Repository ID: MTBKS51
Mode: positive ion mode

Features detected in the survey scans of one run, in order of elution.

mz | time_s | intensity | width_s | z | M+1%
452.114 | 235 | 4.7e1 | 3 | - | -
130.005 | 236 | 4.7e1 | 6 | - | -
741.224 | 238 | 1.3e2 | 4 | 1 | 40
411.082 | 238 | 1.6e2 | 4 | - | -
425.078 | 238 | 1.5e2 | 4 | - | -
208.068 | 238 | 1.4e2 | 4 | - | -
224.065 | 238 | 1.3e2 | 3 | - | -
741.212 | 238 | 1.1e2 | 4 | 1 | 45
386.111 | 238 | 1.0e2 | 4 | - | -
790.269 | 238 | 1.0e2 | 4 | 1 | 37
665.107 | 238 | 1.0e2 | 3 | 1 | 38
635.143 | 238 | 8.3e1 | 2 | - | -
611.155 | 239 | 1.6e2 | 3 | 1 | 33
409.107 | 239 | 1.3e2 | 4 | - | -
795.226 | 239 | 1.1e2 | 2 | - | -
827.169 | 239 | 4.5e1 | 3 | - | -
341.132 | 239 | 9.2e1 | 3 | - | -
369.112 | 239 | 8.9e1 | 4 | - | -
700.275 | 239 | 6.5e1 | 3 | - | -
338.005 | 239 | 3.9e1 | 3 | - | -
1257.343 | 240 | 8.3e1 | 4 | 1 | 63
538.189 | 240 | 6.9e1 | 3 | 1 | 32
225.148 | 241 | 3.8e1 | 3 | - | -
191.032 | 242 | 8.2e1 | 4 | - | -
355.111 | 242 | 6.7e1 | 4 | - | -
424.003 | 242 | 5.0e1 | 3 | - | -
343.111 | 242 | 3.6e1 | 3 | - | -
489.169 | 243 | 5.5e1 | 4 | - | -
102.013 | 246 | 4.1e1 | 20 | - | -
757.208 | 246 | 7.3e1 | 4 | 1 | 38
519.189 | 247 | 3.8e1 | 2 | - | -
369.112 | 248 | 6.2e1 | 5 | - | -
595.162 | 249 | 7.4e1 | 3 | - | -
699.129 | 249 | 6.1e1 | 3 | 2 | 46
339.103 | 249 | 5.2e1 | 5 | - | -
1347.339 | 250 | 5.6e1 | 3 | - | -
1375.352 | 250 | 4.2e1 | 4 | - | -
354.112 | 250 | 7.1e1 | 3 | - | -
698.618 | 251 | 4.9e1 | 5 | 1 | 58
648.071 | 255 | 9.3e1 | 4 | - | -
971.211 | 256 | 5.5e1 | 3 | 1 | 48
162.055 | 256 | 6.7e1 | 4 | - | -
109.028 | 256 | 5.1e1 | 3 | - | -
347.086 | 256 | 3.4e1 | 4 | - | -
127.038 | 257 | 1.4e2 | 3 | 1 | 7
698.167 | 257 | 1.3e2 | 2 | - | -
417.066 | 257 | 1.0e2 | 3 | - | -
377.045 | 257 | 9.4e1 | 4 | - | -
376.041 | 257 | 8.6e1 | 2 | - | -
345.114 | 257 | 7.8e1 | 4 | - | -
418.064 | 257 | 4.4e1 | 3 | - | -
105.018 | 257 | 4.3e1 | 4 | - | -
497.106 | 257 | 3.8e1 | 3 | - | -
361.084 | 257 | 6.9e1 | 3 | - | -
700.159 | 257 | 4.1e1 | 5 | - | -
449.106 | 259 | 7.3e1 | 4 | - | -
1361.370 | 259 | 3.6e1 | 3 | - | -
537.201 | 259 | 9.5e1 | 4 | - | -
519.189 | 259 | 9.3e1 | 3 | - | -
520.181 | 259 | 3.5e1 | 4 | - | -
625.186 | 260 | 3.4e1 | 3 | - | -
235.552 | 260 | 6.6e1 | 2 | - | -
741.213 | 261 | 6.1e1 | 5 | - | -
808.154 | 261 | 5.8e1 | 4 | - | -
737.227 | 261 | 3.3e1 | 4 | 1 | 52
772.260 | 262 | 1.2e2 | 4 | 1 | 45
777.217 | 262 | 4.2e1 | 3 | - | -
520.316 | 262 | 3.6e1 | 3 | - | -
793.185 | 262 | 3.4e1 | 3 | - | -
207.135 | 263 | 8.0e1 | 3 | 1 | 19
151.076 | 263 | 5.0e1 | 3 | - | -
109.065 | 263 | 3.9e1 | 4 | - | -
409.173 | 263 | 4.4e1 | 4 | - | -
189.125 | 263 | 3.3e1 | 4 | - | -
443.292 | 264 | 8.8e1 | 3 | 1 | 35
111.982 | 265 | 3.5e1 | 7 | - | -
512.199 | 266 | 8.7e1 | 4 | 1 | 25
149.951 | 266 | 3.4e1 | 4 | - | -
118.031 | 267 | 1.7e2 | 3 | - | -
537.992 | 267 | 4.9e1 | 5 | - | -
426.074 | 267 | 4.5e1 | 3 | - | -
403.124 | 267 | 3.4e1 | 4 | - | -
402.116 | 268 | 1.5e2 | 3 | - | -
130.064 | 268 | 1.4e2 | 3 | - | -
535.993 | 268 | 1.2e2 | 4 | - | -
800.330 | 268 | 8.0e1 | 3 | - | -
205.041 | 268 | 7.1e1 | 3 | - | -
177.048 | 268 | 3.9e1 | 4 | - | -
456.025 | 268 | 3.4e1 | 4 | - | -
421.008 | 268 | 7.1e1 | 4 | - | -
452.030 | 268 | 6.1e1 | 4 | - | -
441.170 | 268 | 5.1e1 | 3 | - | -
479.067 | 268 | 5.0e1 | 2 | - | -
412.206 | 269 | 4.2e1 | 4 | - | -
111.980 | 270 | 3.5e1 | 12 | - | -
102.014 | 272 | 4.2e1 | 4 | - | -
225.146 | 273 | 1.3e2 | 4 | - | -
165.127 | 273 | 5.9e1 | 3 | - | -
411.157 | 273 | 3.8e1 | 3 | - | -
440.104 | 273 | 1.2e2 | 3 | - | -
